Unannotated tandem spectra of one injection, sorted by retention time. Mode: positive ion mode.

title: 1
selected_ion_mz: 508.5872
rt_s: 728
productMz: [508.5802,506.5638,506.5270,506.2852,505.4118,488.3144,469.3182,464.5169,442.2898,441.3675,440.1432,431.3397,395.2165,371.1768,301.0879,284.2938,260.1012,256.2701,240.2690,226.9463,216.9221,158.9620]
h: [1000,99,56,53,48,53,55,52,48,94,57,54,70,54,58,51,48,58,49,63,52,57]

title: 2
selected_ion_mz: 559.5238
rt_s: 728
productMz: [557.4507,557.4089,541.4892,519.5865,518.5345,492.2896,490.4563,489.8858,466.4940,449.8585,430.9099,425.1288,422.8984,405.1902,347.1974,341.2928,294.9413,230.9183,226.9518,150.9722,146.1257,122.0916]
h: [281,260,267,253,308,342,500,418,315,281,253,356,336,260,411,253,267,253,1000,356,349,274]

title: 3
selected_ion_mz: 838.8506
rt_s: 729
productMz: [710.4911,703.8482,702.8597,635.8774,634.8764,567.8983,566.8911,498.9005,491.2896,431.9138,430.9170,382.9072,363.9322,362.9305,336.9216,294.9373,228.9665,227.9540,226.9516,206.1582,175.1200,158.9631]
h: [88,90,427,91,344,83,448,203,80,135,328,84,161,191,90,106,96,139,1000,86,193,186]

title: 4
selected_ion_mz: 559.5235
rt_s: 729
productMz: [559.5179,557.4372,557.4009,556.4226,541.4821,521.7684,516.5035,516.4176,515.4185,491.4566,447.1879,421.0448,418.3740,357.1337,330.8410,320.8571,302.8183,302.2090,284.8577,254.8773,228.9575,135.0533]
h: [1000,84,48,47,41,40,49,49,48,37,46,45,48,38,41,43,41,52,40,47,83,45]

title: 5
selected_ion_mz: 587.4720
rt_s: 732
productMz: [587.4636,585.3761,584.4615,584.3665,579.8353,571.4337,556.7978,538.4707,515.4457,447.9074,440.8839,430.8988,386.9914,382.3812,347.2244,336.9359,335.2247,335.1866,284.9079,204.9196,190.0536,184.8950]
h: [1000,60,39,49,33,38,43,32,33,34,33,33,37,33,36,38,39,85,46,33,48,36]

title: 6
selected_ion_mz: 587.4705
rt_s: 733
productMz: [587.4633,585.4757,585.3724,584.5037,555.8621,554.3522,530.4586,521.1610,409.1784,401.2617,380.9182,362.9330,352.8799,340.3596,313.9875,303.1602,283.3270,226.9543,216.9222,181.9402,177.0447,144.9947]
h: [1000,92,99,151,111,88,98,98,115,92,96,82,92,107,82,94,86,99,96,82,82,134]

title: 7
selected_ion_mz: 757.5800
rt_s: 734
productMz: [755.8073,753.4227,687.4472,686.4427,685.4320,648.8829,519.3693,517.3792,502.3411,501.3290,500.3095,467.5350,430.9327,430.9059,427.3190,422.3430,404.2746,362.9268,284.8198,226.9521,200.9497,158.9631]
h: [110,97,114,135,217,103,97,90,333,1000,187,92,103,144,94,99,137,103,105,588,103,178]

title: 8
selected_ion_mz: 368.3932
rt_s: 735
productMz: [368.3878,365.8698,348.9835,346.0561,310.2987,301.2087,299.1176,254.2095,252.8789,237.1018,231.0600,184.8969,167.0059,102.0930]
h: [1000,42,46,58,39,65,52,40,38,49,36,54,59,55]

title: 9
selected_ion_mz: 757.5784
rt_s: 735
productMz: [757.5671,755.5483,753.9306,712.3760,686.4396,569.3681,563.4141,502.3317,501.3305,489.3265,488.3034,443.2762,430.9099,404.2804,403.2575,335.2638,242.9263,226.9527,208.1080,158.9649,149.0222,148.9614]
h: [237,97,83,143,171,83,102,313,1000,86,83,80,94,193,86,97,80,239,80,100,83,77]

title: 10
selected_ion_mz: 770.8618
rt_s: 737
productMz: [768.6284,745.2908,704.8534,702.8642,634.8774,628.0502,567.8912,566.8907,499.9061,498.9038,489.3370,438.7846,431.9062,430.9168,362.9274,295.9377,294.9468,227.9526,226.9861,226.9519,159.9653,158.9639]
h: [84,87,81,220,317,79,128,471,170,607,76,81,79,328,330,79,98,81,97,1000,91,247]

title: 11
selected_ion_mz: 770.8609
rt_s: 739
productMz: [767.6056,702.9364,676.8954,634.8762,625.0559,566.8879,553.4315,500.9039,499.9018,498.8995,496.9389,494.5795,491.3069,430.9160,362.9272,352.8398,336.3262,286.9879,227.9565,226.9517,158.9647,111.0938]
h: [69,70,85,373,73,489,70,106,136,736,73,94,69,658,411,71,81,81,161,1000,338,79]

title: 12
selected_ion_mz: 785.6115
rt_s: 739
productMz: [781.8392,685.4368,648.5603,639.3480,583.8731,515.8973,506.3043,503.3346,502.3363,501.3312,491.3069,473.3296,342.2137,330.2365,326.8670,320.8783,309.2349,294.9456,250.1080,226.9500,158.9705,122.0962]
h: [81,107,121,99,82,82,79,86,226,1000,82,92,92,90,86,94,92,128,82,535,103,173]

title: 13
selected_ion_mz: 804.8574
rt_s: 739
productMz: [802.5607,767.7400,674.6319,668.8081,666.8176,634.8823,607.5111,566.8882,498.8996,430.9144,366.8996,363.9275,362.9259,296.1842,294.9319,293.7470,270.9780,253.0977,227.9586,226.9514,203.0322,146.1183]
h: [116,99,89,89,152,177,87,140,205,231,85,97,177,87,114,85,102,101,87,607,106,1000]

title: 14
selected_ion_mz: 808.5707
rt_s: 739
productMz: [744.6659,735.9149,707.5083,672.4779,551.5036,524.6088,498.8974,475.3062,430.9204,362.9245,294.9379,278.1357,264.9327,242.9271,228.9513,226.9511,158.9660,156.9888,151.1244,147.1193,146.1173,50.0408]
h: [93,112,84,88,101,95,108,112,151,192,156,86,88,101,84,542,285,110,86,216,1000,97]

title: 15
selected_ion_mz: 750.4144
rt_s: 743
productMz: [750.4038,748.8597,747.8485,747.6334,746.8519,746.6193,720.9590,713.3760,712.3811,711.3765,710.3898,709.3823,686.4456,685.4343,495.5603,494.5586,456.8302,447.9040,430.9188,362.9296,226.9533,158.9636]
h: [125,104,134,122,142,101,93,92,226,182,420,1000,90,160,104,117,101,191,101,215,233,142]

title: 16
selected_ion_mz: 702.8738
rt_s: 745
productMz: [699.5963,699.4402,634.8802,633.4167,569.3669,566.8813,498.9002,467.5308,466.5378,439.1585,432.9153,431.9103,430.9149,363.9310,362.9231,294.9394,227.9588,226.9509,215.2575,162.9973,158.9623,156.1117]
h: [83,83,135,82,74,194,309,109,74,74,205,148,765,94,770,194,82,1000,82,79,217,101]

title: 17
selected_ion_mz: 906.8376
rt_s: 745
productMz: [904.5680,903.7936,773.8799,770.8445,733.5660,702.8693,635.8801,634.8726,601.2123,566.8875,494.5561,431.9120,430.9153,362.9677,362.9246,357.2001,311.2954,294.9437,228.9507,226.9511,223.9997,158.9628]
h: [160,118,107,323,103,418,181,515,116,179,206,149,302,189,420,103,118,176,141,1000,101,128]

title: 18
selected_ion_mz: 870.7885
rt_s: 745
productMz: [867.7143,792.7995,745.7939,702.8484,666.8106,634.8662,625.8755,616.3271,601.2855,567.9075,566.8848,499.9146,498.9018,453.5388,442.7863,430.9128,381.2058,354.8905,329.2453,227.2673,226.9503,158.9629]
h: [58,68,65,136,85,157,65,58,74,91,259,63,100,72,58,174,60,60,55,57,1000,101]

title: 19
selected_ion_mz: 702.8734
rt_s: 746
productMz: [700.4722,635.8704,634.8660,624.8598,569.3760,566.8848,498.8958,495.2394,431.9186,430.9122,374.2969,367.7948,362.9246,343.2848,326.8875,300.1871,294.9356,235.1231,230.9243,227.9530,226.9509,158.9630]
h: [128,114,193,84,92,310,226,90,213,1000,84,100,551,84,90,82,205,84,114,163,945,618]

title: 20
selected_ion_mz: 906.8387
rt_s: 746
productMz: [906.8341,905.1243,838.8255,770.8514,703.8737,702.8602,635.8832,634.8799,627.2153,566.8893,524.8214,508.3199,499.9054,498.9040,494.5563,466.5289,432.9243,430.9112,362.9258,226.9516,223.0146,158.9635]
h: [77,51,51,160,77,52,83,81,47,126,50,48,112,69,127,76,66,260,175,1000,46,126]

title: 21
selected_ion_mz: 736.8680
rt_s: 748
productMz: [734.5873,733.5528,692.4418,668.3436,634.7803,631.4401,601.1916,566.8828,555.5154,522.5902,498.9032,461.3332,430.9135,363.9312,362.9232,326.9779,294.9381,243.8177,226.9518,174.9378,159.9750,158.9637]
h: [220,117,123,117,108,123,117,154,121,112,280,126,379,123,412,126,185,145,1000,110,117,302]

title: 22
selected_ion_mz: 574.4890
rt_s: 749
productMz: [572.5454,572.5131,572.3981,565.9026,562.9851,536.0387,533.4153,507.1412,465.2360,442.1881,371.1614,362.9334,339.3477,301.2506,268.9449,252.9137,235.1313,216.9195,176.1245,158.9973,141.0320,140.0340]
h: [667,583,733,617,583,717,733,633,650,683,1000,950,650,750,667,667,933,766,600,717,633,617]

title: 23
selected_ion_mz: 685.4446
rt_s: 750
productMz: [685.4352,683.5100,682.2305,667.8036,566.8832,559.7973,528.8240,522.6041,493.1209,422.8999,412.4909,397.0552,378.8976,362.9340,327.9829,313.2160,243.9390,227.9570,226.9515,182.1123,173.1341,148.1272]
h: [1000,29,29,28,39,27,27,30,28,27,27,29,29,53,32,41,26,32,121,35,39,33]

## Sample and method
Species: Cyanobacteria
MS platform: maXis
Preparation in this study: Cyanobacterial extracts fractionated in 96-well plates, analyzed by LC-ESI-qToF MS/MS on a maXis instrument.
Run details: method: LC-ESI-qToF MS/MS, maXis
Dataset: Cyanobacteria
Repository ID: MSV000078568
